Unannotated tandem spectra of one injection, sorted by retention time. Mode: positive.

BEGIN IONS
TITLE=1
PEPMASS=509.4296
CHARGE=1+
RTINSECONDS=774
154.0588 282
356.2054 999
357.2672 79
478.3303 279
479.3600 33
491.2337 49
492.3923 58
END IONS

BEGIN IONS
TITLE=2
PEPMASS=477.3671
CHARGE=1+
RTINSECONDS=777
357.1136 633
370.2095 319
391.7432 356
392.9064 294
394.9702 368
416.9427 711
418.8503 802
432.7247 230
459.6687 696
460.3128 999
END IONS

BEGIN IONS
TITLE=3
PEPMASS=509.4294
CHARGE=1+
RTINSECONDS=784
154.1150 298
356.2398 999
357.3245 49
478.3643 299
479.3770 37
491.5598 39
492.4142 72
END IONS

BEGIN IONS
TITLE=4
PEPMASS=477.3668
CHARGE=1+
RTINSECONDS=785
341.0096 144
351.2458 210
392.9509 439
416.9028 208
417.8254 191
419.0318 352
419.9702 250
435.0091 118
459.4030 705
460.3714 999
END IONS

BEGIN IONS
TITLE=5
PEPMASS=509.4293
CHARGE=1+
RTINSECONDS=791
154.0473 339
356.2392 999
357.1844 61
478.3423 311
492.3528 49
END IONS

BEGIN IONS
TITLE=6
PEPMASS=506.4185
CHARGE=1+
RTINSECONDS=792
418.3050 46
419.2892 999
420.3503 30
420.9863 85
447.4665 42
469.9933 31
488.4801 220
497.7230 62
END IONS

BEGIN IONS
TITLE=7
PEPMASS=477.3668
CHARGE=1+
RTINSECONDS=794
337.0346 245
356.1795 172
357.1641 363
389.4584 195
391.9280 338
392.7979 387
394.8912 233
418.9030 238
459.3169 999
460.2356 947
END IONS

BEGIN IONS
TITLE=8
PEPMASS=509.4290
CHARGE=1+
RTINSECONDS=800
154.0224 302
356.2257 999
357.2408 39
478.4039 235
479.4227 39
492.4233 38
END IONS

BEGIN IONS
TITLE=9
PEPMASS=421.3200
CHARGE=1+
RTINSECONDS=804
104.9921 55
128.9531 89
146.9814 141
149.0230 999
150.0264 837
151.0275 291
280.9043 55
321.1432 295
338.9651 94
362.9295 53
END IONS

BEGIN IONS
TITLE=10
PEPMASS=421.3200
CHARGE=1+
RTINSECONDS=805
85.0490 391
86.0791 237
126.9907 999
128.0202 744
149.0592 239
275.1940 422
276.1551 885
277.0808 810
294.0633 328
295.0731 498
END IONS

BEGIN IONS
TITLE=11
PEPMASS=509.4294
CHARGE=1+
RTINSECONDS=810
123.0808 34
154.0295 405
356.2158 999
357.3065 40
478.3262 320
479.3480 40
491.3556 33
492.3531 39
END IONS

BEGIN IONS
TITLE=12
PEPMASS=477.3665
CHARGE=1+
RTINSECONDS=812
309.1275 117
337.2948 643
391.6818 312
392.7219 897
417.7654 517
419.1656 373
431.2300 199
439.1053 126
459.4711 999
460.3239 608
END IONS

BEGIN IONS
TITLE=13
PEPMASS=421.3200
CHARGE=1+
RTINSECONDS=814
85.0960 489
127.0689 930
128.0910 579
148.9191 311
149.9046 275
275.3159 292
276.2157 918
277.1438 999
294.1815 284
295.1628 346
END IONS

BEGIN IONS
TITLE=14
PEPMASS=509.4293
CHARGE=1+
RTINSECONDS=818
123.0499 42
154.0850 266
356.2639 999
357.3014 38
478.3934 248
491.2501 44
END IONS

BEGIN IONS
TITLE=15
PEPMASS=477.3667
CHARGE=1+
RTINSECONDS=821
197.0630 318
337.1479 999
392.7928 200
417.1110 213
418.8737 250
420.1758 236
435.2666 191
447.1744 272
459.2312 771
460.3192 503
END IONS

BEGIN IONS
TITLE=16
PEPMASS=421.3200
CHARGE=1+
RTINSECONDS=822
128.9529 148
146.9811 99
149.0231 999
150.0262 754
151.0278 301
180.9758 51
220.8886 49
256.9653 47
321.1418 235
392.0694 44
END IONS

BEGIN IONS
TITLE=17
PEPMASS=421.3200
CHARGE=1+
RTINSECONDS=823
85.0575 376
127.0508 721
128.0872 541
148.9702 296
149.9873 288
275.0592 361
276.1896 828
277.1674 999
294.2313 327
295.2007 315
END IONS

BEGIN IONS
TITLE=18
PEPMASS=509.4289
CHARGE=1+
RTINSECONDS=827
123.0848 38
154.0158 286
356.2145 999
357.3000 45
478.3103 206
491.4165 36
END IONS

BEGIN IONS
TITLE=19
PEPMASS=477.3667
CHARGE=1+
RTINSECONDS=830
324.2643 133
337.1866 999
338.3206 181
391.8408 159
394.8436 108
418.3713 286
419.1527 185
459.3856 450
460.2524 541
468.8272 131
END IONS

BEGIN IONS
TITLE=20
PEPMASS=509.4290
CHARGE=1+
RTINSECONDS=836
154.0198 306
356.1947 999
357.1989 52
451.0867 34
478.3221 293
END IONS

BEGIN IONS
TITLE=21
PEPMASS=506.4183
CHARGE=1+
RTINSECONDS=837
268.2453 78
419.1517 999
420.8776 71
421.8157 32
446.7158 54
447.8860 37
488.4867 170
489.3729 67
497.2576 42
506.4211 114
END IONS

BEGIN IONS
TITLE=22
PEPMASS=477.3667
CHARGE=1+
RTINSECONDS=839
337.0481 797
392.8967 306
400.8355 189
417.0404 381
417.6763 220
418.2787 251
419.9674 231
433.9084 190
459.3618 852
460.2126 999
END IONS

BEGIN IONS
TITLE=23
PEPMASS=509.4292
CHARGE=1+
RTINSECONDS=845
123.0735 39
154.0707 296
356.2536 999
357.3538 83
450.7220 32
478.3901 293
479.3919 38
END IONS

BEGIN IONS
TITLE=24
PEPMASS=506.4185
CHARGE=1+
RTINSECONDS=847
250.2849 70
356.0684 43
419.2443 999
420.8137 204
421.9760 78
446.7840 68
448.1948 65
488.3443 244
489.2726 56
497.6992 66
END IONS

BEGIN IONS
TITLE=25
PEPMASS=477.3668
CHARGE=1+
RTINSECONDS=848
337.1167 869
392.8821 454
394.8415 170
395.9295 199
416.9537 444
418.9429 206
441.3753 249
459.2832 288
460.1423 999
461.0168 206
END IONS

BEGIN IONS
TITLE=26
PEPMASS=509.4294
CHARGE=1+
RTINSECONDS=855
123.1224 35
154.0549 274
356.2100 999
357.1633 37
478.3240 252
479.4429 32
END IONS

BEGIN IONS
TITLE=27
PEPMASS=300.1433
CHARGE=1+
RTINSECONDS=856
113.0318 136
128.0883 119
168.1737 318
185.1738 225
200.1536 436
214.7935 197
242.2585 424
243.1830 156
282.2036 367
283.2695 999
END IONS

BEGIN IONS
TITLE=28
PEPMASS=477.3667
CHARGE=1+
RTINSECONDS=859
196.8937 208
311.2046 161
337.1551 555
341.0551 130
357.2223 148
391.2769 242
391.9912 222
392.8386 920
459.3419 557
460.3051 999
END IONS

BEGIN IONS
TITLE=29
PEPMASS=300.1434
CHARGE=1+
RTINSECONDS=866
80.9969 294
103.0117 242
153.0915 293
179.0386 471
180.8030 705
214.9435 950
256.9803 728
265.0966 325
283.2383 999
284.9223 504
END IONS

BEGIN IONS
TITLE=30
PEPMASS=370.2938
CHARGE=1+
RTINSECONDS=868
81.0878 96
95.1061 54
98.0303 86
123.0441 983
147.0803 35
154.0539 316
199.1306 239
217.1031 84
339.3311 65
370.2990 999
END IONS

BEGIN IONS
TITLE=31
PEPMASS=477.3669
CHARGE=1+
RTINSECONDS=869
337.2871 276
338.1444 227
392.0559 283
393.0029 515
395.1126 236
417.0833 241
418.1420 262
419.1002 297
459.3841 999
460.3482 757
END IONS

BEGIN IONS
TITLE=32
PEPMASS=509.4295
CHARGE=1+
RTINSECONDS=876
154.0593 306
356.1918 999
357.2335 56
478.3054 277
END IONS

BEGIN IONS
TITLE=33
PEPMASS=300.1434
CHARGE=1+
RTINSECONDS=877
123.0134 181
126.0062 138
210.2612 123
214.8448 140
239.8293 135
243.1086 259
254.1239 176
258.1146 298
282.1451 536
283.1317 999
END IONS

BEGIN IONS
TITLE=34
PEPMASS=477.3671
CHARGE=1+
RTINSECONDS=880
197.1944 133
310.2526 454
337.0941 318
391.9610 157
392.9156 505
417.0819 169
418.9205 313
441.1077 167
459.2630 379
460.2856 999
END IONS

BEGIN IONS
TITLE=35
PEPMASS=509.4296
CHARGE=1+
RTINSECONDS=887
123.1222 33
154.1013 313
356.2404 999
357.3118 97
478.3389 275
491.4523 35
END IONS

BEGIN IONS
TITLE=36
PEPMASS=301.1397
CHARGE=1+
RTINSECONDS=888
96.0623 141
111.0620 313
129.1040 359
230.1321 105
240.2690 999
241.0416 302
255.2120 343
260.0792 86
265.1609 253
291.7278 194
END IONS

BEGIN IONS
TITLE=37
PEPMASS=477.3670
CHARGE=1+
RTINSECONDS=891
310.2144 538
337.1444 464
356.2807 131
392.8206 192
403.2476 177
419.3792 379
440.9649 130
459.1899 889
460.2295 999
477.3627 603
END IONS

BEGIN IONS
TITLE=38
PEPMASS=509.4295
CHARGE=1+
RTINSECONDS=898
154.0611 266
356.2607 999
357.2641 60
478.3778 228
END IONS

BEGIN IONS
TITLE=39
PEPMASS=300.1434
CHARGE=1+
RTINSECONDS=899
171.1005 128
200.1744 123
215.0537 124
218.9382 164
225.2566 273
241.8741 255
242.9923 589
254.2511 422
259.2491 458
283.3365 999
END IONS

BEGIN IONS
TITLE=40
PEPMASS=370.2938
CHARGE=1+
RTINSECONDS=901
81.1016 103
95.0593 51
98.0829 106
123.0356 999
154.0885 387
199.0835 226
217.2258 86
233.2721 67
259.2617 52
339.1889 72
END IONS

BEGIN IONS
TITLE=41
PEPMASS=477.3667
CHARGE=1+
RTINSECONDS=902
310.2099 999
337.0891 408
391.7883 204
392.9025 374
416.9651 776
419.0829 473
419.9608 316
433.3336 213
459.3370 558
460.1500 895
END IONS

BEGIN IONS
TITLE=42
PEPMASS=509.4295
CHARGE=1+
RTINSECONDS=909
123.0805 44
154.0345 304
356.2121 999
357.1730 64
449.2545 33
478.3208 332
479.3468 51
END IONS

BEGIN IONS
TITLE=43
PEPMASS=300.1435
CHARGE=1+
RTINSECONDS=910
151.1198 235
239.8655 369
241.2107 237
243.0006 553
245.1531 918
256.8030 337
258.2850 554
272.1332 273
282.2610 999
283.3112 798
END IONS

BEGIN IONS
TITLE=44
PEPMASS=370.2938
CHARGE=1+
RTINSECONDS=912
81.0857 124
97.9618 84
123.0086 999
154.0549 373
199.0191 270
216.9613 160
243.1585 70
257.3244 53
339.1637 52
352.1936 60
END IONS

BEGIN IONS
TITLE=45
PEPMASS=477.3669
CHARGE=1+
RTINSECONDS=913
310.3728 327
337.1830 575
391.7330 272
392.7197 466
419.5139 205
420.1676 236
433.1936 283
445.3933 232
459.2889 637
460.1930 999
END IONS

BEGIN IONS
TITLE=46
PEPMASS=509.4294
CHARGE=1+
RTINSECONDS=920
154.0577 261
356.1980 999
357.1724 38
478.3208 315
491.2798 47
END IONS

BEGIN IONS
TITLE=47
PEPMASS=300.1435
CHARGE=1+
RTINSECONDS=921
107.8738 677
175.1797 322
199.1774 529
214.8415 681
223.0804 356
240.0963 939
257.9193 322
264.0742 443
282.2111 688
283.0961 999
END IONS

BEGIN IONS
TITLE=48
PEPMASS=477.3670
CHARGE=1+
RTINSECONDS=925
301.0959 243
312.1678 159
336.8854 206
392.0363 279
392.8674 233
418.9866 166
441.1789 213
441.8578 163
459.2347 627
460.2990 999
END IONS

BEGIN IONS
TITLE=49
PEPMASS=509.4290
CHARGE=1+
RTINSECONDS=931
154.0436 308
356.1887 999
357.1760 46
478.2776 304
491.0944 38
END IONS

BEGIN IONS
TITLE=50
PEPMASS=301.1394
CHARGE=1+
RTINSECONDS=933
111.0745 136
144.9174 150
159.0281 128
164.0609 152
197.1890 104
205.1322 100
215.2339 355
240.2500 999
241.0296 835
283.1302 481
END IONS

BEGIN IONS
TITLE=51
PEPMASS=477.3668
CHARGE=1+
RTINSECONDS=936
337.0298 293
391.9371 184
392.8227 636
416.8586 211
417.8875 332
419.0177 514
420.0071 210
459.2870 590
460.3528 999
468.8632 194
END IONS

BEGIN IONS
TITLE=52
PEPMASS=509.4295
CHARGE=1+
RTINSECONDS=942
154.0926 341
356.2642 999
357.3214 40
449.3555 30
478.3294 251
491.4830 36
END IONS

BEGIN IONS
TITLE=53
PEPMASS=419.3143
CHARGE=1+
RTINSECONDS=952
71.0778 107
85.0992 258
127.0482 762
148.9600 504
273.9459 42
275.0538 999
293.1331 345
END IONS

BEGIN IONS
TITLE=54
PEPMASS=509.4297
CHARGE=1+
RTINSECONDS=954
154.0672 256
356.2627 999
357.3289 34
449.1454 32
478.3130 253
479.3680 35
END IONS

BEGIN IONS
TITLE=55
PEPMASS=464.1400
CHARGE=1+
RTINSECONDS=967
147.0655 78
149.0447 150
221.8362 38
341.0171 136
342.0190 161
343.0150 999
359.0317 89
360.0250 62
361.0252 405
431.0853 314
END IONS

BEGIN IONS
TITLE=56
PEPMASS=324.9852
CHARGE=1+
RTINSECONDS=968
209.2515 393
212.1164 110
256.2465 106
265.2514 144
267.1171 237
282.3195 123
289.3479 174
293.2893 135
302.0013 251
307.2653 999
END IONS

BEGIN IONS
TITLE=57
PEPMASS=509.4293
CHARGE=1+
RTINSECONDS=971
123.0225 48
154.0214 371
356.2529 999
357.3179 43
478.3719 292
479.3543 37
END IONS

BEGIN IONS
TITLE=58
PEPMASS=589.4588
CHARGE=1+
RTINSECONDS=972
277.1473 61
469.2639 42
472.9792 46
504.3031 135
529.6525 136
531.2411 999
553.2086 42
571.3544 187
580.6675 58
589.4532 599
END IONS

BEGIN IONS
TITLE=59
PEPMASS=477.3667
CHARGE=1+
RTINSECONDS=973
310.2799 132
323.3477 125
337.2513 123
360.9146 193
391.8930 213
392.8958 249
416.9659 159
419.4958 141
459.5155 800
460.3593 999
END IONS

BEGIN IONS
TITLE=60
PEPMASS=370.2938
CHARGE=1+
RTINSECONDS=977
98.0517 81
123.0313 919
154.0727 341
175.0945 42
199.0925 264
217.1752 95
243.1973 46
257.2518 50
339.3065 64
370.2982 999
END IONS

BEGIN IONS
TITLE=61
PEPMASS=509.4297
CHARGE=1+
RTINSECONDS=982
154.0475 278
356.2300 999
478.4440 252
END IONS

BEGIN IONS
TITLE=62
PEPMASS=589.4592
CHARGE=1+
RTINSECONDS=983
503.6765 170
504.8029 130
529.0441 206
531.3332 999
545.9176 86
553.1933 68
554.1770 105
570.7272 76
571.5251 135
572.3827 58
END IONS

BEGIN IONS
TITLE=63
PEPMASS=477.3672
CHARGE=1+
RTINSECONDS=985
337.3128 151
361.0688 151
373.7592 116
392.0366 149
392.9170 204
412.4230 123
417.3230 303
419.1106 290
459.4398 438
460.2701 999
END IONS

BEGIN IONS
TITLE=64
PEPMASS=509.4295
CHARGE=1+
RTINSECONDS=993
154.0646 318
356.2281 999
357.2114 88
449.2402 33
478.3225 301
491.3743 37
END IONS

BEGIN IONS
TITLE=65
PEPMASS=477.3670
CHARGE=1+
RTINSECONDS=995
285.1978 103
358.9678 83
361.8513 124
391.9059 286
392.8655 155
416.3914 100
417.3858 187
418.4110 194
459.2099 374
460.2274 999
END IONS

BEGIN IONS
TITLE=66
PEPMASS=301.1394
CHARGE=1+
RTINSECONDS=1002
128.9329 413
142.9944 469
215.0050 709
215.9256 294
219.0198 372
240.2610 999
243.1607 603
245.0941 289
259.1738 548
283.1978 541
END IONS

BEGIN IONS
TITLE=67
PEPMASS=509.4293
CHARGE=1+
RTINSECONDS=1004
154.0225 264
356.2345 999
357.1347 37
478.3797 230
491.5707 32
END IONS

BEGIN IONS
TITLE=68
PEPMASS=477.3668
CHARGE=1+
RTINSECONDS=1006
141.1473 289
357.1391 429
391.9349 285
392.8290 530
403.3036 247
417.4333 428
418.8391 250
419.9432 291
459.1495 940
460.2446 999
END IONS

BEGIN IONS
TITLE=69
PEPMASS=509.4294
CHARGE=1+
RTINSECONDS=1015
122.9851 37
154.0728 254
356.2521 999
357.2558 54
478.3427 239
491.0921 38
END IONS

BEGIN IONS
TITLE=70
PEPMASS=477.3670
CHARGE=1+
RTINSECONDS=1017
283.2550 130
357.0313 140
392.0599 619
392.9352 232
417.2125 206
419.1496 420
450.5316 164
459.4333 583
460.3336 999
469.1357 160
END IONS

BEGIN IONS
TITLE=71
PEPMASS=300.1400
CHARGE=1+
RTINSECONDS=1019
106.1021 106
124.0757 95
190.0258 74
213.9091 99
224.1739 181
240.0312 108
243.0494 80
245.0073 150
282.2881 508
283.2424 999
END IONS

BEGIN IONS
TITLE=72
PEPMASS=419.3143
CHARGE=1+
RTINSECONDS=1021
71.0889 106
85.0535 261
127.0444 756
148.9530 470
273.7940 32
275.0299 999
293.1245 352
END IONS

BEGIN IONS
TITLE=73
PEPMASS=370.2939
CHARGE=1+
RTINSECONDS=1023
98.0438 96
122.9888 999
149.1360 45
154.0873 407
199.0114 261
217.1069 113
243.1608 55
287.3125 53
339.2602 102
END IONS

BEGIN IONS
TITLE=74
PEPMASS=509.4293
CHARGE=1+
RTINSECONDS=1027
154.1423 338
356.2944 999
357.3022 58
478.3766 298
END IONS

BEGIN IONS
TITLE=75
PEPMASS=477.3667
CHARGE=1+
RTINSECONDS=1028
337.2295 166
360.7811 188
391.8523 288
392.9085 435
417.0494 278
418.1540 216
419.2522 295
459.2584 446
460.2287 999
469.2766 194
END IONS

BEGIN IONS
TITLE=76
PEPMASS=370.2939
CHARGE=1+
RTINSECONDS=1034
81.0874 146
98.0916 106
122.9718 999
135.0903 56
154.0471 493
199.0531 305
217.1472 146
243.1440 58
244.1805 52
339.2162 90
END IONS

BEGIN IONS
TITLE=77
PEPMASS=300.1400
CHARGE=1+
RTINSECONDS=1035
107.8699 261
199.0150 473
199.8048 209
214.9366 542
240.1703 443
244.1063 466
252.1452 510
258.9947 206
282.2932 599
283.1501 999
END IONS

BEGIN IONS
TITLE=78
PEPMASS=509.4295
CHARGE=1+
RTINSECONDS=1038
154.0730 313
356.2571 999
357.3314 66
478.4425 298
479.4612 35
491.1982 47
END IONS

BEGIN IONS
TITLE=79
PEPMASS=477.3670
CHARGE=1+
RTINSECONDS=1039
310.3272 253
365.2622 266
392.8330 478
416.9725 294
417.8456 263
419.0651 408
433.2381 262
459.0479 999
460.2032 896
466.7422 256
END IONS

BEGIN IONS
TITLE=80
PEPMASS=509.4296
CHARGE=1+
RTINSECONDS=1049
154.0172 300
356.1800 999
357.2826 57
478.2917 282
END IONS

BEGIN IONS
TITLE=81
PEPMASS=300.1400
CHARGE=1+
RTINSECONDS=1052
81.0432 467
172.0830 223
173.0149 182
214.8192 467
240.9050 999
241.9769 426
258.0607 284
263.2672 350
282.3221 242
283.2107 722
END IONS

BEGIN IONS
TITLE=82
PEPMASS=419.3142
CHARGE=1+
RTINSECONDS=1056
85.0336 244
127.0348 754
148.9474 422
275.0193 999
293.1136 372
END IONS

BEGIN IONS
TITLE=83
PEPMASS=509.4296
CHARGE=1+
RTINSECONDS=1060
154.1034 267
356.2408 999
478.3531 261
END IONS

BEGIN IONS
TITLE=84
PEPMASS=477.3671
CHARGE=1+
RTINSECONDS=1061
336.7815 256
361.7693 216
391.8759 260
392.9638 327
418.1630 341
418.8106 359
419.4276 218
442.4435 167
459.3220 999
460.3598 998
END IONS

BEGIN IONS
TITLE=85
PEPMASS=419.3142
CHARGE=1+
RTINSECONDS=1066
71.0507 96
85.0475 309
127.0173 754
148.9692 486
275.0876 999
293.1902 332
END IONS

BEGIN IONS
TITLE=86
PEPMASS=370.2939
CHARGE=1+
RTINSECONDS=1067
95.0932 59
98.0696 132
123.0227 999
135.1098 114
149.1247 58
154.0621 369
199.1223 325
217.1692 96
287.3334 66
352.3198 73
END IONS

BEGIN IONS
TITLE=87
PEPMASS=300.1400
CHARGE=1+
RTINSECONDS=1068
151.1868 92
190.0008 127
200.0315 156
226.2604 135
240.1062 84
241.9453 287
257.0417 319
259.9780 105
282.1711 207
283.1848 999
END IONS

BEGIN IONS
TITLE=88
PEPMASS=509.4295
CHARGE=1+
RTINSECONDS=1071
123.0181 38
154.0951 259
356.2440 999
357.3312 37
478.3441 273
491.3545 31
END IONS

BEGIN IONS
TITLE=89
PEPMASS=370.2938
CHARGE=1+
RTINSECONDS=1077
81.0675 87
98.0511 93
123.0064 999
149.1314 51
154.0558 410
199.1200 177
216.9746 80
244.2918 59
284.9236 63
339.3092 81
END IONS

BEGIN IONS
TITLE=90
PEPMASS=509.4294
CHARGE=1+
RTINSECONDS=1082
154.1608 168
356.2953 600
357.3306 20
449.3237 19
478.4683 142
509.4362 999
END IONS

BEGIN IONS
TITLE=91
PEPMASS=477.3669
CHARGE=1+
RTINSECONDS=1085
283.7921 289
337.1891 345
357.1547 293
359.1593 199
392.8398 469
416.9396 620
419.6599 463
459.4516 920
460.2253 999
469.3719 255
END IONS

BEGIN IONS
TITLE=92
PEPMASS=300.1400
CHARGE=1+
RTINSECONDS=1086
164.1637 339
241.1902 544
242.0238 999
252.0940 330
255.2955 415
256.1280 328
256.9389 299
271.2502 398
272.1874 416
282.1347 341
END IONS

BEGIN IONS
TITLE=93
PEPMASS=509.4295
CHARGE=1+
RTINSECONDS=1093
123.0181 35
154.0436 334
356.1916 999
357.2496 38
478.2791 309
479.4410 33
491.3332 41
END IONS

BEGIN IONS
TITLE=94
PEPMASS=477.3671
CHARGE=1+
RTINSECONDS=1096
264.1625 328
310.2931 226
391.8380 225
392.9310 581
395.2448 251
416.9117 403
418.2370 389
419.4596 229
459.2004 999
460.1911 694
END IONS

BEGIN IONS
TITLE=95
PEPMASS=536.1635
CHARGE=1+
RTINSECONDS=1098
147.0654 220
149.0446 347
221.0840 137
223.0634 93
281.0506 999
299.0610 416
326.9651 145
341.0172 170
344.9756 99
415.0359 467
END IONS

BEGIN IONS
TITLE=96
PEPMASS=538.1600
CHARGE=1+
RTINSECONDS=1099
147.0654 353
149.0446 553
281.0508 854
282.0511 415
283.0480 999
299.0608 350
301.0585 422
328.9626 184
343.0146 214
417.0338 789
END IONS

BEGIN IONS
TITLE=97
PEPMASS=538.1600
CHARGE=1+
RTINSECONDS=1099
281.0823 104
282.1114 55
283.0631 145
505.0939 398
521.0548 999
END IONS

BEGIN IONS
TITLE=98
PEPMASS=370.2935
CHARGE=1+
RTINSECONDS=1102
81.0584 95
98.0618 125
123.0285 999
154.0945 353
161.0965 43
199.0201 211
215.1685 44
217.1976 57
287.2993 47
339.2677 54
END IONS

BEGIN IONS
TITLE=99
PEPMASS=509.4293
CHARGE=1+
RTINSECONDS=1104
154.0491 280
356.1821 999
357.2071 59
478.2953 226
END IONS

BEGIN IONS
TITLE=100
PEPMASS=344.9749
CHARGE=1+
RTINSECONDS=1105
98.9956 79
128.9051 363
228.9672 71
260.2603 65
262.9695 999
285.2585 72
301.1914 207
309.0113 192
324.1099 116
327.2237 177
END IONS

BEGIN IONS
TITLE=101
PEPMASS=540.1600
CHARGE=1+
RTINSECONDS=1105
147.0654 227
149.0444 362
151.0412 285
281.0504 342
282.0508 284
283.0475 999
284.0478 360
285.0453 385
301.0580 397
419.0319 582
END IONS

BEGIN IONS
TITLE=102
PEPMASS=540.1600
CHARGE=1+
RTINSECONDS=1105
282.1371 34
282.9984 130
284.0477 52
285.0007 76
506.9964 398
522.1913 103
523.0704 999
END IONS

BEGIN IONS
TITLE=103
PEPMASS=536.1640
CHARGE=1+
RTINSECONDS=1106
147.0654 222
149.0446 320
221.0841 121
223.0634 95
281.0507 999
299.0610 413
326.9651 142
341.0173 158
344.9756 95
415.0358 442
END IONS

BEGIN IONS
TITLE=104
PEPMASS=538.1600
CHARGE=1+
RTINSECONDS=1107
147.0653 345
149.0445 578
281.0505 851
282.0512 379
283.0478 999
299.0605 367
300.0622 156
301.0587 434
343.0147 234
417.0335 750
END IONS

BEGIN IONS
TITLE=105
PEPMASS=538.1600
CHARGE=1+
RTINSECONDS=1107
281.0171 102
281.9937 55
283.0232 154
504.3493 31
505.0446 401
521.0137 999
END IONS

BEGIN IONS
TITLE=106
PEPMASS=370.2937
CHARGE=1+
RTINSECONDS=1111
81.0176 81
98.1176 89
123.0565 999
135.0087 54
154.1062 436
161.1490 45
199.0824 240
217.0325 122
243.2595 76
339.3700 123
END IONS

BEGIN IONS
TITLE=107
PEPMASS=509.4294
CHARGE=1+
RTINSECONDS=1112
122.9407 35
154.0875 341
356.2286 999
357.2792 84
478.3205 339
479.4046 39
491.5478 42
END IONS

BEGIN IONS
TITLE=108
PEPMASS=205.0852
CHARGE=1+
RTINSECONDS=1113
104.0548 134
145.0583 129
148.9834 999
164.0273 252
177.0994 32
202.1047 40
END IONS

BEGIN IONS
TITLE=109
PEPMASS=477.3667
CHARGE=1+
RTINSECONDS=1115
164.8229 150
195.1475 168
337.1646 346
351.3315 176
356.9560 177
391.8923 343
392.8485 371
417.1807 615
459.5498 848
460.2244 999
END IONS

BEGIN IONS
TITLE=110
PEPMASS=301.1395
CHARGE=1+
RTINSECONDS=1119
129.0913 262
184.9780 229
215.1229 312
219.0915 189
240.1819 999
242.9555 162
255.0493 271
260.8586 176
273.1815 153
283.2652 379
END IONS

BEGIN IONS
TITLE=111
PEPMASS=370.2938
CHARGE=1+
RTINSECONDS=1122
81.0759 135
95.0397 54
98.1126 96
123.0174 999
154.0719 324
199.2263 159
217.1234 105
243.1490 66
273.2031 49
312.9375 49
END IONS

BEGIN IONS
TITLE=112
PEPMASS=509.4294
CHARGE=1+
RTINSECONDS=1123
123.0893 38
154.0360 281
356.1632 999
357.2479 72
449.2530 43
478.2893 311
479.4596 33
491.4417 46
END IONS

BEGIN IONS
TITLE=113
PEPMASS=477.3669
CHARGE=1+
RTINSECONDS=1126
197.1026 206
337.3177 198
391.7891 236
392.7539 339
418.8900 261
441.3330 197
442.1107 278
459.2909 743
460.2587 999
468.6828 215
END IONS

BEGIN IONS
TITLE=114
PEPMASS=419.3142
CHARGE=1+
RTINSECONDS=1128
85.0352 275
127.0176 684
148.8718 449
273.7217 34
275.0144 999
293.0280 388
END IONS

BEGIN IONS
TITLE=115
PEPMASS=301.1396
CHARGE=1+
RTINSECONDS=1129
111.0019 287
150.1597 205
215.0270 139
219.1797 184
240.2937 999
241.1389 470
243.1116 162
259.1322 206
283.1429 361
284.2657 223
END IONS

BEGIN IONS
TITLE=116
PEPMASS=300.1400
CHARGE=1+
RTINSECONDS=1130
107.9365 585
151.0242 155
198.9489 164
240.2171 656
243.0357 297
255.3099 141
264.9399 114
265.7664 136
270.1948 163
283.2191 999
END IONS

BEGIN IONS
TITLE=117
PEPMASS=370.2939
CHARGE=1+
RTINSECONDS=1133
81.1128 163
123.0294 999
135.0479 66
147.1322 67
154.0922 596
199.1492 431
217.0782 100
247.2946 60
258.2704 56
339.2946 122
END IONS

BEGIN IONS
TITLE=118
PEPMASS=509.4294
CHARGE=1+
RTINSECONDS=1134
154.0600 347
356.2635 999
357.2677 63
424.0823 33
478.4368 329
491.5211 49
492.4029 44
END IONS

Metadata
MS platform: LTQ Velos ETD
Run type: blank
Method: LC-MS/MS lipidomics positive mode
Data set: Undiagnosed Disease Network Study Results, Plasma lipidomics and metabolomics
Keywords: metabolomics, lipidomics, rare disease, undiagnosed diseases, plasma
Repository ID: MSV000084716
